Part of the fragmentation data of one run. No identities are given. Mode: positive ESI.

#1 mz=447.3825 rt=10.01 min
masses = { 445.4380, 445.3571, 445.4275, 359.3582, 445.3255, 399.2995, 445.2888, 402.3609, 277.1839, 149.0586, 345.3407, 387.3087, 389.2435, 429.3452, 189.0195, 139.0927, 249.1513, 208.1403, 243.2084, 165.1165, 329.2178, 375.2723, 429.3123, 158.9889, 223.1292, 291.2298, 334.2278, 389.3719 };
heights = { 100, 94, 85, 67, 49, 48, 48, 40, 39, 38, 37, 37, 36, 36, 35, 34, 34, 34, 34, 33, 32, 32, 32, 31, 31, 31, 31, 31 };

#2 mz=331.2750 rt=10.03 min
masses = { 185.0955, 273.2087, 200.1876, 315.1600, 162.0880, 246.2342, 109.0829, 229.1444, 201.0757, 329.2546, 263.3019, 329.2143, 246.2592, 123.1332, 174.1225, 219.1354, 197.1521, 265.2142, 277.1942, 113.0833, 79.8863, 262.2984 };
heights = { 100, 96, 87, 85, 76, 73, 69, 69, 67, 67, 64, 58, 56, 55, 55, 55, 53, 53, 51, 47, 31, 22 };

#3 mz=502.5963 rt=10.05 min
masses = { 502.5979, 320.9294, 500.4926, 498.6713, 95.1052, 500.4618, 465.4514, 499.4228, 500.6735, 158.9956, 335.2684, 392.2879, 93.8689, 277.1595, 443.4710, 230.9812, 249.1866, 445.9770, 470.6601, 134.1338, 177.0560, 251.1764, 390.2563, 401.2761, 123.1443, 184.9230, 371.2344, 319.2817 };
heights = { 100, 82, 62, 55, 54, 53, 48, 48, 48, 47, 47, 47, 46, 45, 45, 44, 43, 43, 43, 42, 42, 42, 42, 42, 41, 41, 41, 40 };

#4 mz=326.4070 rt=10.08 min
masses = { 270.3357, 110.1205, 252.3148, 138.1541, 97.1228, 121.0921, 152.1772, 112.1348, 123.1421, 98.1199, 172.1254, 296.2620, 184.1557, 273.3439, 242.3064, 126.1555, 268.3288, 271.2090, 109.1242, 238.2998, 165.1621, 169.0681, 241.1382, 311.3563, 306.3749, 262.1985, 205.1653, 256.3112 };
heights = { 100, 69, 67, 64, 59, 59, 59, 58, 58, 56, 55, 55, 53, 53, 52, 51, 49, 49, 47, 47, 42, 42, 42, 41, 38, 23, 14, 12 };

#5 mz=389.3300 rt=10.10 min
masses = { 387.3253, 371.3134, 123.0708, 291.2627, 149.0580, 209.1369, 166.1079, 301.2769, 237.1635, 275.1950, 191.1116, 264.1861, 313.2792, 136.1031, 303.2998, 331.2148, 279.2282, 332.3387, 342.2747, 189.1739, 215.1730, 259.1760, 332.2806, 369.2603, 235.1895, 293.1647, 387.2854, 221.2032 };
heights = { 100, 60, 57, 52, 44, 34, 33, 32, 31, 30, 30, 30, 30, 29, 29, 29, 28, 28, 28, 28, 28, 26, 26, 26, 25, 25, 25, 24 };

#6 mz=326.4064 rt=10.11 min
masses = { 219.1829, 281.2041, 265.2159, 149.0848, 125.1226, 242.2164, 256.3063, 109.1243, 282.2866, 324.3390, 154.1927, 188.1568, 235.1498, 324.1992, 197.1295, 314.2629, 183.1072, 107.1084, 268.1936, 159.1531, 268.2653, 269.3280, 73.8929 };
heights = { 100, 94, 90, 88, 83, 81, 79, 75, 69, 67, 65, 65, 65, 65, 63, 56, 54, 52, 52, 48, 31, 27, 10 };

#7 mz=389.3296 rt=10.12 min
masses = { 389.3285, 387.3027, 323.2162, 291.2888, 139.1028, 223.1349, 337.2607, 123.0624, 179.1489, 193.1237, 387.3618, 278.2470, 317.1897, 329.3016, 163.1467, 348.1860, 241.2168, 331.3070, 259.1951, 261.2015, 251.1816, 304.2923, 343.2306, 279.2540, 275.1777, 296.0779, 313.2600, 321.2332 };
heights = { 100, 27, 16, 12, 12, 11, 11, 11, 11, 11, 10, 10, 10, 10, 10, 10, 9, 9, 9, 9, 8, 8, 8, 7, 7, 7, 7, 7 };

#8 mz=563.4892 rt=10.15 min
masses = { 226.9894, 158.9902, 560.5578, 520.6716, 561.5352, 521.6770, 561.4464, 561.4163, 149.1670, 177.1248, 226.8305, 137.0802, 225.1190, 527.4257, 560.4909, 321.2774, 547.7985, 173.0243, 199.1755, 323.3535, 295.1659, 460.9031, 503.4930, 134.1159, 172.1979, 361.3796, 394.3997, 473.4497 };
heights = { 100, 31, 30, 28, 26, 24, 19, 17, 16, 16, 15, 15, 15, 15, 15, 14, 14, 13, 13, 13, 13, 13, 13, 13, 13, 13, 13, 13 };

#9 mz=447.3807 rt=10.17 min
masses = { 445.4467, 445.4073, 445.3585, 445.4872, 149.1653, 445.3195, 359.3673, 158.9953, 175.0680, 320.2985, 123.1035, 391.3491, 410.0410, 431.3435, 149.0540, 173.0513, 344.7949, 428.3582, 293.1906, 123.1389, 151.0577, 219.1809, 221.1922, 291.2783, 347.2608, 445.2762, 147.1472, 233.1218 };
heights = { 100, 64, 44, 34, 29, 29, 26, 25, 25, 25, 24, 24, 24, 23, 23, 23, 23, 23, 22, 22, 22, 22, 22, 22, 22, 22, 21, 21 };

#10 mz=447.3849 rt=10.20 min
masses = { 445.3271, 445.4423, 445.3663, 312.8922, 158.9930, 445.5193, 309.2587, 106.9666, 123.1421, 289.2358, 431.7381, 199.8837, 135.0689, 159.0002, 321.3171, 151.1005, 235.1748, 384.3657, 197.0376, 317.2697, 321.2850, 407.3161, 217.2215, 243.0712, 319.2451, 387.3607, 443.9200, 193.1012 };
heights = { 100, 99, 70, 44, 42, 41, 39, 35, 35, 33, 33, 31, 30, 30, 30, 29, 29, 29, 28, 28, 28, 28, 27, 27, 27, 27, 27, 26 };

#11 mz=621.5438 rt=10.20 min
masses = { 619.5347, 619.5800, 226.9901, 520.6796, 557.6046, 321.2350, 307.2109, 419.2202, 445.3554, 137.1566, 235.1277, 253.1188, 375.3117, 618.6401, 224.1404, 107.0943, 133.1213, 236.9564, 287.2926, 560.5239, 331.2762, 334.2609, 446.4272, 500.3973, 322.3634, 340.4061, 410.9355, 519.5447 };
heights = { 100, 63, 54, 53, 47, 47, 46, 44, 43, 42, 42, 42, 42, 42, 41, 40, 40, 40, 40, 40, 39, 39, 39, 39, 39, 39, 39, 39 };

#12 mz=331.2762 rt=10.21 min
masses = { 331.2744, 267.1938, 232.2415, 275.2279, 120.1020, 217.1288, 329.2495, 198.8391, 222.2236, 173.1554, 183.1706, 174.1600, 208.9135, 137.1195, 284.2092, 277.2161, 217.2021, 148.1379 };
heights = { 100, 19, 19, 19, 17, 17, 16, 15, 15, 14, 14, 13, 13, 13, 12, 12, 10, 6 };

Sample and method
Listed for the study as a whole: Acropora, Porites
Acquired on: maXis
Study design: Coral holobionts on remote reef islands were sampled along transects across the interface with competing algae or other corals. Samples A to E run from coral, through the interaction zone, into the competitor. The study tests how self versus non-self interactions change the coral metabolome.
Extract: 70% methanol
Material: coral or algae tissue disc
Method: maXis qTOF positive mode
Transect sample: B
Setting: Malden island
Dataset: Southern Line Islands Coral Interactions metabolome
